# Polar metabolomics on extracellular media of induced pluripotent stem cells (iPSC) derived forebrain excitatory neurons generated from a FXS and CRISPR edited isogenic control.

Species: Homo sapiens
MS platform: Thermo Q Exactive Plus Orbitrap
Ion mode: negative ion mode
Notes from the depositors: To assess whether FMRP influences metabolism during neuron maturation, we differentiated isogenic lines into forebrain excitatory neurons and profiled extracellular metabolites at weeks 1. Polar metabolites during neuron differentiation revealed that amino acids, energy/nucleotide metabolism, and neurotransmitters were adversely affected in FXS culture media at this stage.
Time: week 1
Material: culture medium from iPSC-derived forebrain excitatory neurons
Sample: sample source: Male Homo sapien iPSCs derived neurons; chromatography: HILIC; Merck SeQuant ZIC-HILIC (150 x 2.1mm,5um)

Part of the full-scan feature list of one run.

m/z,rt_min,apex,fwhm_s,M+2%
134.071,3.12,3.0e5,81,-
121.028,3.15,3.4e5,197,-
82.945,3.22,4.1e6,6,-
135.011,3.22,7.3e5,13,-
83.024,3.24,3.1e6,68,-
134.046,3.24,1.1e6,6,-
82.028,3.24,1.1e6,26,-
130.929,3.27,1.8e6,7,-
120.056,3.27,1.3e6,9,-
105.045,3.27,1.1e6,10,-
353.049,3.29,7.5e6,15,4
126.935,3.31,1.6e7,14,69
82.945,3.31,7.0e6,11,70
86.939,3.31,7.8e5,11,-
117.020,3.31,2.8e5,6,-
121.040,3.34,7.4e5,32,-
188.092,3.34,4.2e5,27,-
134.046,3.36,1.0e6,19,-
118.040,3.41,1.3e6,141,-
93.008,3.41,5.5e5,127,-
108.038,3.41,3.2e5,181,-
92.024,3.43,1.2e6,100,-
339.113,3.43,3.8e5,21,-
125.035,3.43,3.5e5,183,-
107.035,3.46,7.4e6,49,-
132.056,3.46,3.5e6,159,-
109.039,3.46,3.0e6,59,-
91.029,3.46,2.0e6,106,-
148.051,3.46,1.2e6,93,-
120.056,3.46,1.2e6,93,-
130.040,3.46,1.2e6,71,-
136.051,3.46,1.0e6,114,-
122.035,3.46,1.0e6,125,-
105.045,3.46,9.8e5,64,-
90.008,3.46,7.8e5,117,-
82.040,3.46,7.5e5,97,-
95.024,3.46,4.9e5,183,-
212.094,3.46,2.9e5,181,-
106.040,3.53,1.1e7,4,-
166.053,3.53,1.1e6,13,-
94.979,3.60,7.3e5,43,-
87.044,3.70,5.6e6,10,-
106.040,3.72,1.2e7,13,-
134.046,3.75,8.9e5,29,-
80.964,3.75,4.5e5,102,-
137.035,3.77,5.4e5,29,-
93.033,3.82,5.8e5,103,-
168.066,3.84,2.7e6,16,-
150.055,3.84,7.1e5,16,-
107.035,3.89,6.8e6,110,-
106.040,3.92,1.2e7,13,-
174.076,3.94,1.1e6,25,-
94.979,3.96,7.3e5,25,-
82.028,4.08,9.6e5,29,-
94.979,4.11,7.9e5,10,-
166.053,4.13,1.2e6,42,-
468.129,4.25,1.0e6,3,-
94.979,4.28,8.1e5,6,-
87.007,4.35,1.4e6,19,-
134.046,4.35,8.5e5,43,-
106.040,4.38,1.0e7,16,-
109.039,4.38,2.2e6,39,-
220.101,4.40,1.0e6,19,-
92.974,4.42,4.8e6,16,38
87.044,4.42,6.7e5,20,-
468.129,4.45,1.6e6,4,-
398.087,4.45,6.4e5,4,-
75.007,4.50,3.6e5,101,-
166.053,4.54,1.2e6,10,-
218.103,4.57,2.1e6,27,-
148.051,4.67,8.5e5,9,-
82.028,4.67,8.5e5,16,-
166.053,4.69,1.2e6,12,-
82.953,4.71,5.7e5,14,-
80.964,4.81,4.5e5,68,-
164.071,4.83,3.7e7,6,-
87.044,4.83,5.2e5,52,-
164.071,4.93,8.9e7,6,-
147.044,4.93,3.9e6,7,-
408.142,4.95,3.9e5,13,-
106.040,4.98,1.3e7,27,-
165.074,4.98,9.0e6,14,-
83.024,4.98,2.6e6,68,-
326.125,4.98,2.0e6,14,3
91.029,4.98,1.6e6,71,-
121.051,4.98,1.3e6,76,-
351.133,4.98,1.0e6,17,-
136.051,4.98,1.0e6,23,-
94.979,4.98,9.8e5,32,-
105.045,4.98,9.4e5,56,-
82.028,4.98,9.4e5,27,-
164.065,4.98,6.5e5,9,-
81.044,4.98,6.1e5,46,-
164.064,4.98,5.7e5,16,-
169.097,4.98,5.0e5,31,-
170.091,4.98,4.9e5,14,-
111.019,4.98,4.8e5,71,-
282.135,4.98,4.8e5,13,-
214.073,4.98,4.5e5,21,-
206.082,4.98,4.4e5,16,-
